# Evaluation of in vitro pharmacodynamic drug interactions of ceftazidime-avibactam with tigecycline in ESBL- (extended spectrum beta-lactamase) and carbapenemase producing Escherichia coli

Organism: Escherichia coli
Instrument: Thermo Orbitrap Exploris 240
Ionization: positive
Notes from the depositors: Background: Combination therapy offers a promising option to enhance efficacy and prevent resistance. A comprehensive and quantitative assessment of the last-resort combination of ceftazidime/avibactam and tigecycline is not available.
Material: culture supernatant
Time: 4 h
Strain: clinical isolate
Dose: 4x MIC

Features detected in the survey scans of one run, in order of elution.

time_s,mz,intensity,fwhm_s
366,416.1578,5.2e5,5
367,591.3160,6.0e6,6
367,72.0806,2.2e6,23
367,531.2951,1.3e6,5
367,400.1861,1.2e6,6
367,667.3769,9.8e5,10
367,613.2979,8.8e5,6
367,286.1615,7.5e5,6
367,663.3701,7.0e5,7
367,226.0820,6.3e5,11
367,284.1714,5.0e5,11
367,224.1391,4.7e5,9
368,102.0548,4.2e6,10
368,330.2019,3.8e6,6
368,61.0105,3.0e6,11
368,211.1439,2.8e6,7
368,151.0574,2.0e6,11
368,138.0483,1.4e6,12
368,519.2552,1.1e6,8
368,109.0631,7.5e5,11
368,505.2761,5.9e5,6
368,527.1926,5.1e5,11
369,491.2498,2.3e6,7
369,593.3256,2.3e6,6
369,287.1730,1.9e6,6
369,183.1489,1.8e6,6
369,251.1136,1.2e6,10
369,615.3697,7.5e5,5
369,71.5444,5.7e5,4
369,378.1293,4.9e5,5
369,628.3651,4.6e5,6
370,308.1576,4.7e6,6
370,470.2966,2.6e6,9
370,150.0622,1.6e6,8
370,511.3230,1.0e6,6
370,320.1964,1.0e6,8
370,245.1492,9.9e5,8
370,481.2052,8.6e5,8
370,150.0834,7.2e5,11
370,511.2189,6.0e5,14
370,728.4175,5.5e5,6
370,150.0649,4.9e5,4
371,400.2186,3.1e6,10
371,457.2651,1.9e6,17
371,200.1028,1.7e6,17
371,645.3805,1.5e6,8
371,352.1862,1.4e6,6
371,302.2070,7.7e5,6
371,527.2814,6.6e5,7
371,483.2918,5.0e5,22
372,443.2495,4.3e6,11
372,157.1333,2.3e6,10
372,556.3329,1.1e6,9
372,465.2312,8.9e5,11
372,659.3962,5.7e5,6
372,419.1444,1.3e6,6
372,185.1282,8.0e5,9
372,313.1212,7.9e5,6
372,308.1237,5.3e5,4
373,74.0599,9.4e5,20
373,203.1333,6.6e5,6
374,599.3752,9.3e5,6
374,588.3593,7.4e5,5
374,733.4326,6.9e5,6
374,412.1837,6.6e5,7
374,369.2491,6.3e5,11
374,204.1359,5.0e5,9
374,413.2026,5.0e5,9
375,60.0555,1.5e6,5
375,396.2102,6.0e5,6
377,209.1282,2.6e6,11
377,473.2821,9.6e5,6
377,508.2871,7.0e5,7
377,674.3857,5.9e5,8
378,555.2438,9.9e5,16
378,456.2082,8.9e5,5
378,452.1900,8.1e5,11
378,227.1518,6.9e5,9
379,449.2388,5.4e6,12
379,414.2342,4.4e6,10
379,419.2606,1.3e6,9
379,487.1945,1.0e6,10
379,431.2494,9.6e5,7
379,683.3707,8.5e5,17
379,471.2205,8.4e5,14
379,436.2162,8.2e5,12
379,426.2344,5.0e5,6
379,229.1180,4.8e5,18
380,585.3594,3.1e6,11
380,429.2702,9.8e5,8
380,359.1444,8.7e5,6
380,215.1333,6.2e5,8
380,399.2234,6.1e5,14
380,217.1458,5.0e5,11
381,226.1296,3.6e6,6
381,215.1320,7.7e5,11
382,120.0805,5.0e6,41
382,145.1081,3.6e6,6
382,441.2338,2.9e6,17
382,172.0966,2.0e6,7
382,90.0547,1.3e6,4
382,191.1176,9.2e5,6
382,102.0548,8.5e5,15
382,157.0969,8.2e5,8
382,217.1427,6.1e5,9
383,382.1942,5.4e6,7
383,320.1712,5.1e6,7
383,491.2494,4.0e6,7
383,719.4169,3.6e6,6
383,243.1336,3.4e6,11
383,582.3235,3.1e6,9
383,574.3436,2.7e6,9
383,130.0496,1.7e6,9
383,741.3988,1.2e6,6
383,472.2756,9.6e5,7
383,288.1914,9.0e5,19
383,225.1232,7.1e5,17
383,645.4169,6.8e5,6
383,361.2094,6.7e5,8
383,675.3906,5.4e5,11
383,352.1863,4.7e5,9
384,398.1682,5.7e6,7
384,146.0921,2.6e6,3
384,212.0374,9.3e5,7
384,215.1455,8.8e5,9
384,215.1441,7.2e5,11
384,592.3543,5.8e5,6
384,757.3728,5.8e5,6
384,74.0598,2.7e6,6
384,380.1923,2.7e6,8
384,90.0548,1.3e6,23
384,444.2446,1.0e6,10
384,638.3382,8.9e5,7
384,415.2653,5.0e5,6
385,187.1439,5.4e6,12
385,255.1312,3.7e6,7
385,281.1491,3.7e6,7
385,234.1464,1.5e6,9
385,271.1052,1.3e6,7
385,97.0758,7.6e5,13
385,554.3175,5.9e5,13
385,169.1333,5.4e5,12
385,541.2973,4.6e5,9
386,126.0772,1.7e6,7
386,366.2019,1.0e6,6
386,499.2760,8.1e5,7
386,287.1597,4.7e5,10
387,195.0874,1.5e6,18
387,397.2553,6.4e5,11
387,530.3175,6.0e5,15
388,392.1847,5.7e6,6
388,233.1432,1.6e6,6
388,233.1415,1.3e6,14
388,414.1665,6.3e5,6
388,430.1405,5.0e5,6
390,488.2529,8.0e5,19
391,456.2447,1.3e6,8
391,346.1968,9.7e5,14
391,387.2597,7.4e5,6
391,556.3332,7.1e5,12
391,478.2055,5.7e5,11
392,100.0755,1.7e6,4
392,521.2710,1.5e6,6
392,462.2319,8.9e5,9
392,313.1213,8.6e5,6
392,598.3180,6.7e5,9
392,419.2495,6.5e5,8
393,376.1860,2.0e6,8
393,416.1787,1.1e6,6
393,432.1526,8.1e5,7
394,344.1449,8.4e5,7
394,256.1653,5.0e5,16
395,412.1822,1.6e6,6
395,315.2215,1.2e6,20
395,455.2494,1.1e6,7
395,353.1790,9.4e5,7
395,369.1530,9.1e5,7
395,175.1075,7.6e5,9
396,331.1971,3.1e6,7
396,448.2760,1.7e6,5
396,241.1544,9.0e5,28
396,529.2610,8.5e5,5
396,214.1548,8.4e5,10
396,199.1075,6.8e5,15
396,454.3018,4.7e5,41
397,529.2972,2.7e6,6
397,245.1605,1.4e6,6
397,83.0490,1.3e6,6
397,421.2653,1.2e6,6
397,518.3178,1.1e6,9
397,119.0830,1.0e6,11
397,435.2805,6.4e5,5
397,340.1839,5.6e5,9
397,356.1578,5.1e5,8
397,646.3754,5.0e5,6
397,403.2547,4.6e5,7
397,500.3072,4.6e5,10
398,308.1576,1.1e6,7
398,551.2793,6.3e5,6
398,316.2226,5.0e5,40
398,82.0649,5.0e5,7
398,342.1421,2.2e6,7
399,326.1683,2.8e6,7
399,76.0940,2.6e6,8
399,324.1316,9.1e5,7
399,401.1553,6.2e5,5
399,84.0806,5.5e5,34
400,316.1862,5.8e6,30
400,123.1028,3.4e6,12
400,661.3756,1.2e6,5
400,380.1789,1.1e6,6
400,338.1682,1.1e6,20
400,313.1325,9.9e5,8
400,359.1444,8.8e5,5
400,173.1282,8.5e5,27
400,354.1422,8.4e5,9
400,365.1791,8.4e5,8
400,396.1528,7.9e5,6
400,405.2241,6.0e5,6
400,643.3642,5.8e5,6
400,673.3753,4.9e5,6
401,300.2026,3.7e6,8
401,553.3335,2.1e6,18
401,156.0765,1.2e6,7
401,475.2217,1.2e6,5
401,429.2704,1.2e6,6
401,535.2269,9.2e5,14
401,383.2397,9.1e5,7
401,118.0902,8.5e5,10
401,73.0777,8.1e5,9
401,245.1493,8.1e5,14
401,228.4183,5.6e5,11
401,245.1242,5.2e5,13
401,315.1811,4.8e5,7
401,675.3910,4.7e5,5
402,318.2019,4.4e6,11
402,275.2074,2.6e6,46
402,71.0683,1.8e6,4
402,181.0970,1.4e6,9
402,705.3526,5.0e5,10
404,344.1448,3.9e6,6
404,70.0643,2.1e6,5
404,305.1129,1.3e6,5
404,178.0861,9.9e5,7
404,312.1662,9.6e5,8
404,366.1269,9.2e5,6
404,600.3338,8.0e5,10
404,837.4448,4.7e5,12
405,198.1235,3.6e6,10
405,484.2871,2.9e6,7
405,459.2081,2.0e6,6
405,483.1690,9.5e5,4
405,399.2344,7.0e5,4
405,634.2703,6.6e5,5
406,683.3710,8.4e5,12
406,273.1636,4.6e5,6
407,519.2530,2.0e6,14
407,317.1896,1.2e6,28
407,305.1702,5.0e5,5
407,343.2338,4.8e5,6
408,292.1652,4.0e6,10
408,260.1602,3.6e6,6
408,116.0872,3.1e6,6
408,171.1126,9.9e5,7
408,431.2496,7.6e5,6
408,375.2233,6.4e5,8
408,440.2133,4.9e5,13
409,200.1140,1.6e6,7
409,199.1438,7.5e5,6
409,131.0813,7.4e5,8
409,516.2178,5.6e5,5
410,274.1758,4.5e6,6
410,461.2600,4.4e6,6
410,330.2019,2.4e6,7
410,228.4165,1.2e6,17
410,376.1897,9.5e5,6
410,520.2566,5.2e5,11
410,568.3080,5.1e5,15
410,633.3806,5.2e5,6
410,171.1490,4.6e5,6
411,313.1324,7.6e5,11
411,70.0729,7.1e5,9
411,651.3697,6.3e5,5
411,413.2024,6.0e5,6
411,142.0860,5.4e5,24
412,286.2121,3.6e6,12
412,365.1790,2.1e6,7
412,74.0784,1.5e6,15
412,182.0809,9.3e5,8
412,417.2337,9.2e5,6
412,381.1529,8.6e5,6
412,228.4185,8.3e5,11
412,412.1896,7.5e5,6
412,685.3868,5.6e5,5
412,574.3438,5.1e5,6
412,689.4065,4.8e5,5
413,213.1595,5.1e6,5
413,741.3988,4.7e6,5
413,640.3539,4.5e6,5
413,702.4016,4.3e6,5
413,572.3280,2.1e6,6
413,677.3488,1.5e6,5
413,645.4166,1.1e6,5
413,148.0602,1.1e6,4
413,724.3833,8.3e5,5
413,570.3237,6.5e5,14
414,398.1683,4.0e6,5
414,185.1646,2.2e6,5
414,475.2754,1.2e6,7
414,783.4116,1.2e6,3
414,361.2092,1.1e6,6
414,746.4275,9.6e5,5
414,247.1285,7.0e5,5
414,675.3906,6.5e5,8
414,631.3647,5.2e5,7
414,87.0996,4.9e5,12
415,717.4014,5.7e6,5
415,143.1176,3.9e6,7
415,312.1662,1.3e6,6
415,116.0373,1.3e6,7
415,116.0778,9.7e5,14
415,68.0493,8.4e5,14
415,517.2971,8.1e5,6
415,555.3127,6.0e5,14
415,493.2649,4.7e5,10
416,458.1915,3.3e6,6
416,700.3860,2.1e6,5
416,739.3831,1.7e6,5
416,116.0604,1.2e6,11
416,71.0620,7.8e5,9
416,359.1936,6.9e5,7
416,521.2711,4.6e5,8
417,715.3856,5.3e6,4
417,380.1786,4.7e6,5
417,116.0742,3.7e6,9
417,744.4117,1.4e6,5
417,271.1285,1.3e6,6
417,570.3116,1.3e6,6
417,396.1525,1.2e6,5
417,116.1039,1.2e6,8
417,515.2815,7.3e5,4
417,400.2547,7.0e5,5
417,383.2477,4.7e5,5
417,412.2185,4.7e5,13
418,116.0540,2.5e6,5
418,346.1968,2.3e6,6
418,116.0790,1.3e6,12
419,116.0878,2.3e6,5
419,195.0874,1.6e6,9
419,503.2700,7.7e5,4
420,150.0580,5.5e6,4
420,240.1340,1.9e6,8
420,366.1767,1.9e6,8
420,388.2268,1.3e6,18
421,275.1235,2.0e6,5
421,442.1965,1.5e6,6
421,451.2180,8.8e5,6
421,513.2372,7.7e5,7
422,237.0867,4.9e6,10
422,469.2035,5.3e5,9
422,400.2186,1.5e6,8
422,128.0704,4.7e5,17
422,347.1709,4.6e5,13
423,187.1075,3.0e6,20
423,281.1604,2.6e6,7
423,495.2444,2.0e6,5
423,402.2132,1.7e6,7
423,409.2052,1.5e6,13
423,507.2440,1.3e6,22
423,116.0540,8.4e5,7
423,177.1020,8.3e5,5
423,431.2497,7.2e5,11
423,491.2525,6.9e5,5
423,146.0599,5.5e5,10
424,509.2599,1.2e6,5
424,217.1181,1.1e6,15
424,246.1446,8.5e5,7
424,425.1793,6.1e5,21
425,378.1689,2.8e6,6
425,267.1336,1.1e6,7
425,599.3390,1.1e6,12
425,446.1891,5.4e5,6
426,229.1180,5.2e5,11
426,374.1917,4.9e5,7
426,429.2340,4.8e5,7
427,382.1969,3.2e6,8
427,566.2924,8.6e5,8
427,417.1798,7.6e5,6
427,459.2556,5.3e5,7
428,496.2872,1.6e6,10
428,104.0527,1.6e6,13
428,302.1819,1.0e6,5
428,477.2369,8.5e5,11
428,470.2604,8.4e5,6
428,339.1659,6.7e5,6
428,334.1969,5.6e5,7
429,150.0581,6.1e6,6
429,399.2347,4.7e6,7
429,358.1606,1.9e6,4
429,173.0919,6.4e5,7
